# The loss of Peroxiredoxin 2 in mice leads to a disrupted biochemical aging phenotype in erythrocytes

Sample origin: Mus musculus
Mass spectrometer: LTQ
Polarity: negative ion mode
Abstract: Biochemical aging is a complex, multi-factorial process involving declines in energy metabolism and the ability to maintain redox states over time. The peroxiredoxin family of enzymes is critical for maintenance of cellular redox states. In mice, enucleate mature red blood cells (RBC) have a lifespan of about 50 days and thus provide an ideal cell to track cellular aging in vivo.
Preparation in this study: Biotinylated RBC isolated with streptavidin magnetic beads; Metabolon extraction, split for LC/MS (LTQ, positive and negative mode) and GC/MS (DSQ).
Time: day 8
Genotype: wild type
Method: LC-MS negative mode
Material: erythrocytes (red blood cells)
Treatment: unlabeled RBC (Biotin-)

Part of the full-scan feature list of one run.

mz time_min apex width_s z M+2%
528.3 5.81 2.3e4 3 - -
662.7 5.81 2.0e4 11 - -
775.0 5.82 6.8e4 10 1 -
763.2 5.82 4.4e4 11 - -
618.3 5.82 1.8e4 4 - -
593.9 5.84 7.6e4 2 1 -
580.0 5.84 4.4e4 2 1 16
518.5 5.84 2.2e4 38 - -
106.1 5.85 4.4e4 4 - -
761.6 5.85 3.2e4 9 - -
350.7 5.85 7.0e4 2 1 -
349.5 5.85 1.9e4 2 - -
459.4 5.86 1.8e4 5 - -
436.4 5.87 2.1e4 2 - -
346.4 5.88 8.6e4 39 - -
106.4 5.88 4.0e4 2 - -
311.4 5.90 1.5e5 2 1 7
328.8 5.90 2.2e4 4 - -
862.1 5.90 1.8e4 24 - -
884.9 5.90 3.0e4 18 - -
873.6 5.91 6.9e4 40 - -
186.2 5.91 4.6e4 59 - -
560.6 5.91 2.9e4 39 - -
569.9 5.91 2.8e4 2 1 -
885.6 5.92 1.1e5 8 1 -
860.1 5.92 6.5e4 11 1 -
856.3 5.93 6.5e4 4 1 -
858.5 5.93 2.9e4 5 - -
475.1 5.93 1.9e4 2 - -
859.3 5.94 3.2e4 7 - -
149.2 5.94 2.6e4 38 - -
337.3 5.94 1.9e4 2 - -
211.1 5.94 1.8e4 59 - -
137.1 5.94 1.7e4 50 - -
367.4 5.95 3.3e4 4 - -
691.5 5.96 1.7e4 4 - -
648.7 5.97 5.0e4 34 - -
106.2 5.97 4.2e4 4 - -
846.3 5.98 2.6e4 14 - -
582.2 5.98 1.7e4 2 1 -
124.1 6.00 6.0e4 43 - -
339.3 6.00 3.7e4 3 1 22
499.9 6.00 3.4e4 3 1 -
184.1 6.00 3.2e4 51 - -
372.8 6.00 1.8e4 7 - -
542.2 6.00 1.8e4 3 - -
570.0 6.01 1.2e5 2 1 7
480.4 6.01 1.1e5 2 1 9
556.1 6.01 6.6e4 2 1 5
541.8 6.01 3.6e4 2 1 17
485.9 6.01 2.0e4 2 1 -
164.1 6.02 4.0e4 53 - -
806.2 6.02 2.2e4 7 1 -
887.0 6.03 2.8e4 4 1 -
645.9 6.03 1.7e4 10 - -
884.0 6.04 2.8e4 17 - -
790.6 6.04 2.8e4 35 - -
718.6 6.04 2.3e4 40 - -
847.2 6.04 2.0e4 4 - -
691.8 6.04 1.9e4 5 - -
173.1 6.05 5.5e4 37 - -
345.4 6.06 2.9e5 39 - -
805.1 6.06 2.3e4 10 - -
596.0 6.08 4.3e4 2 1 -
791.5 6.08 2.0e4 23 - -
582.0 6.08 1.9e4 2 1 18
396.8 6.09 1.9e4 11 - -
352.9 6.09 1.8e4 3 - -
874.6 6.10 5.3e4 34 - -
647.7 6.10 2.8e4 14 - -
765.5 6.10 3.8e4 9 1 -
373.2 6.10 2.1e4 3 - -
660.7 6.11 2.8e4 20 - -
329.1 6.11 1.8e4 3 - -
722.5 6.12 2.9e4 10 - -
519.5 6.12 1.8e4 8 - -
646.7 6.13 4.6e4 33 - -
146.1 6.13 2.0e4 50 - -
831.7 6.13 1.6e5 17 - -
835.5 6.13 2.0e4 9 - -
764.5 6.14 9.2e4 10 - -
782.4 6.14 3.6e4 4 1 -
183.2 6.14 2.5e4 64 - -
559.5 6.15 5.3e4 39 - -
759.6 6.15 5.4e4 38 - -
861.7 6.15 2.3e4 6 - -
399.0 6.15 2.1e4 12 - -
834.5 6.16 4.6e4 11 - -
875.6 6.16 3.6e4 39 - -
465.4 6.16 1.2e5 2 1 12
526.9 6.16 3.2e4 2 1 -
884.3 6.16 2.1e4 3 - -
517.5 6.17 4.1e4 38 - -
347.4 6.17 2.8e4 38 - -
373.1 6.17 2.4e4 4 1 -
316.6 6.17 2.0e4 19 - -
832.6 6.18 1.6e5 13 - -
818.2 6.19 6.0e4 11 1 28
165.1 6.19 9.4e4 52 - -
717.6 6.19 3.2e4 40 - -
833.5 6.20 1.0e5 9 - -
854.4 6.23 2.1e5 3 1 15
857.6 6.23 4.6e4 5 1 -
876.6 6.23 2.1e4 6 - -
372.7 6.23 1.7e4 5 - -
409.4 6.25 1.5e5 3 1 8
166.1 6.25 3.6e4 50 - -
429.4 6.27 2.4e4 4 1 -
339.4 6.27 2.1e4 3 - -
242.9 6.29 1.8e4 3 - -
159.1 6.30 3.6e4 43 - -
145.0 6.30 1.6e5 9 - -
135.1 6.32 2.6e4 56 - -
163.2 6.33 3.9e4 53 - -
103.2 6.35 2.1e4 52 - -
228.9 6.36 3.0e4 6 - -
190.3 6.36 2.0e4 6 - -
161.1 6.37 1.7e4 20 - -
133.2 6.38 6.9e4 6 - -
243.2 6.39 1.8e4 10 - -
